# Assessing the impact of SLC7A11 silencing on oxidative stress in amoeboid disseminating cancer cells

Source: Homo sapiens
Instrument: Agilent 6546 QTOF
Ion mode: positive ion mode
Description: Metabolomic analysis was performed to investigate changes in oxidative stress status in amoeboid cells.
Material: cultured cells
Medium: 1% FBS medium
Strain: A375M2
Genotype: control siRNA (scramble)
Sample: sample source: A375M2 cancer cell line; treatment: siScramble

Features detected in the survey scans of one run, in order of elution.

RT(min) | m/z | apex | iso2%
11.94 | 1203.274 | 1.3e4 | -
11.94 | 1201.630 | 1.3e4 | -
11.94 | 1292.756 | 1.3e4 | -
11.94 | 989.990 | 1.3e4 | -
11.94 | 1294.297 | 1.3e4 | -
11.94 | 1292.682 | 1.3e4 | -
11.94 | 1123.588 | 1.2e4 | -
11.94 | 1292.608 | 1.2e4 | -
11.94 | 1052.927 | 1.2e4 | -
11.94 | 1203.356 | 1.2e4 | -
11.94 | 1201.696 | 1.2e4 | -
11.94 | 1203.126 | 1.2e4 | -
11.94 | 1204.843 | 1.1e4 | -
11.94 | 988.822 | 1.1e4 | -
11.94 | 1052.991 | 1.1e4 | -
11.94 | 1124.520 | 1.1e4 | -
11.94 | 988.756 | 1.1e4 | -
11.94 | 1120.730 | 1.1e4 | -
11.94 | 1294.142 | 1.0e4 | -
11.94 | 1121.456 | 1.0e4 | -
11.94 | 1050.252 | 1.0e4 | -
11.94 | 991.110 | 1.0e4 | -
11.94 | 1053.252 | 9.9e3 | -
11.94 | 1124.645 | 9.5e3 | -
11.94 | 1400.070 | 9.4e3 | -
11.94 | 1122.782 | 9.2e3 | -
11.94 | 1054.424 | 9.1e3 | -
11.94 | 1204.765 | 9.1e3 | -
11.94 | 1124.796 | 8.9e3 | -
11.94 | 1205.054 | 8.8e3 | -
11.94 | 1136.320 | 8.8e3 | -
11.94 | 1051.991 | 8.7e3 | -
11.94 | 1294.062 | 8.5e3 | -
11.94 | 1055.739 | 8.2e3 | -
11.94 | 1053.362 | 7.9e3 | -
11.94 | 1400.236 | 7.7e3 | -
11.94 | 990.112 | 7.7e3 | -
11.94 | 1292.220 | 7.7e3 | -
11.94 | 1055.549 | 7.5e3 | -
11.94 | 1064.177 | 7.4e3 | -
